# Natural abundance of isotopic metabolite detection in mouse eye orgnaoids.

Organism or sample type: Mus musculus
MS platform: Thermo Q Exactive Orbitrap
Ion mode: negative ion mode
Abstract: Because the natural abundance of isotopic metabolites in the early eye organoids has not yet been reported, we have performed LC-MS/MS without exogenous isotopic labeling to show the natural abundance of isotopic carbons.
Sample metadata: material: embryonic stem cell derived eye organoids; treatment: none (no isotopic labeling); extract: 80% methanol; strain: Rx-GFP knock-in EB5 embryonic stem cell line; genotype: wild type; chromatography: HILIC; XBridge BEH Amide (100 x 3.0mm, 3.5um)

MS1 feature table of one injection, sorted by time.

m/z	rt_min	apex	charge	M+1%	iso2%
139.0148	8.06	6.1e5	-	-	-
112.8959	8.06	5.4e5	-	-	-
292.0358	8.06	3.9e5	-	-	-
148.9799	8.06	3.7e5	-	-	-
308.1351	8.06	2.9e5	-	-	-
238.9988	8.06	2.9e5	-	-	-
128.0509	8.06	2.6e5	-	-	-
197.0840	8.06	2.6e5	-	-	-
231.0359	8.06	2.4e5	-	-	-
184.8317	8.06	2.3e5	-	-	-
156.1213	8.06	2.0e5	-	-	-
242.1004	8.06	1.5e5	-	-	-
128.0016	8.06	1.5e5	-	-	-
173.0818	8.06	1.4e5	-	-	-
72.9931	8.06	1.2e5	-	-	-
218.0671	8.08	5.0e5	-	-	-
182.0662	8.08	4.3e5	-	-	-
148.0513	8.08	4.2e5	-	-	-
190.9486	8.08	3.3e5	-	-	-
140.0627	8.08	3.3e5	-	-	-
261.0462	8.08	3.2e5	-	-	-
257.0973	8.08	2.6e5	-	-	-
182.8345	8.08	1.7e5	-	-	-
89.0173	8.14	6.4e5	-	-	-
104.0358	8.14	3.7e5	-	-	-
130.0710	8.14	2.8e5	-	-	-
116.9724	8.14	2.5e5	-	-	-
127.0011	8.14	1.6e5	-	-	-
107.0537	8.14	1.5e5	-	-	-
90.0193	8.16	9.4e5	-	-	-
201.0252	8.16	6.7e5	-	-	-
328.1075	8.16	5.6e5	-	-	-
89.1143	8.16	4.9e5	-	-	-
260.0573	8.16	4.7e5	-	-	-
138.0559	8.16	4.0e5	-	-	-
89.0432	8.16	3.3e5	-	-	-
188.9515	8.16	3.1e5	-	-	-
118.9306	8.16	3.0e5	-	-	-
88.9126	8.16	2.9e5	-	-	-
149.0419	8.16	2.6e5	-	-	-
142.0695	8.16	1.6e5	-	-	-
152.0717	8.16	1.6e5	-	-	-
118.0509	8.19	1.0e6	-	-	-
131.0841	8.19	7.8e5	-	-	-
223.9733	8.19	7.1e5	-	-	-
128.0313	8.19	7.1e5	-	-	-
168.0666	8.19	6.9e5	-	-	-
206.0169	8.19	4.5e5	-	-	-
144.0665	8.19	4.4e5	-	-	-
256.0227	8.19	4.1e5	-	-	-
299.1378	8.19	3.3e5	-	-	-
89.0418	8.19	3.1e5	-	-	-
327.9318	8.19	2.7e5	-	-	-
201.9678	8.19	2.5e5	-	-	-
126.0470	8.19	2.5e5	-	-	-
158.0731	8.19	2.2e5	-	-	-
151.0611	8.19	2.1e5	-	-	-
310.1509	8.19	2.0e5	-	-	-
139.0511	8.19	1.7e5	-	-	-
155.0461	8.19	1.3e5	-	-	-
186.1135	8.19	1.1e5	-	-	-
335.0507	8.22	9.8e5	-	-	-
367.0738	8.22	9.6e5	-	-	-
317.0943	8.22	9.4e5	-	-	-
172.9857	8.22	9.4e5	1	17	-
130.0937	8.22	6.8e5	-	-	-
76.0397	8.22	5.8e5	-	-	-
156.0665	8.22	5.3e5	-	-	-
90.0309	8.22	5.2e5	-	-	-
343.9980	8.22	4.8e5	-	-	-
100.0412	8.22	4.6e5	-	-	-
94.0395	8.22	4.3e5	-	-	-
233.0864	8.22	4.1e5	-	-	-
165.9670	8.22	4.0e5	-	-	-
112.0402	8.22	3.4e5	-	-	-
230.0466	8.22	3.1e5	-	-	-
212.0904	8.22	3.0e5	-	-	-
351.9766	8.22	3.0e5	-	-	-
148.0516	8.22	2.8e5	-	-	-
110.0246	8.22	2.8e5	-	-	-
473.0288	8.22	2.4e5	-	-	-
132.0665	8.22	2.1e5	-	-	-
262.0695	8.22	2.1e5	-	-	-
171.1027	8.22	1.3e5	-	-	-
116.0665	8.24	7.9e5	-	-	-
219.0100	8.24	7.5e5	-	-	-
130.0475	8.24	7.3e5	-	-	-
130.1277	8.24	6.5e5	-	-	-
122.0246	8.24	6.4e5	-	-	-
264.0275	8.24	6.3e5	-	-	-
92.0380	8.24	5.4e5	-	-	-
349.1173	8.24	4.9e5	-	-	-
232.0049	8.24	4.8e5	-	-	-
124.0403	8.24	3.9e5	-	-	-
130.0953	8.24	3.2e5	-	-	-
465.0509	8.24	3.1e5	-	-	-
149.0433	8.24	2.9e5	-	-	-
401.0558	8.24	2.9e5	-	-	-
92.0112	8.24	2.8e5	-	-	-
441.9754	8.24	2.6e5	-	-	-
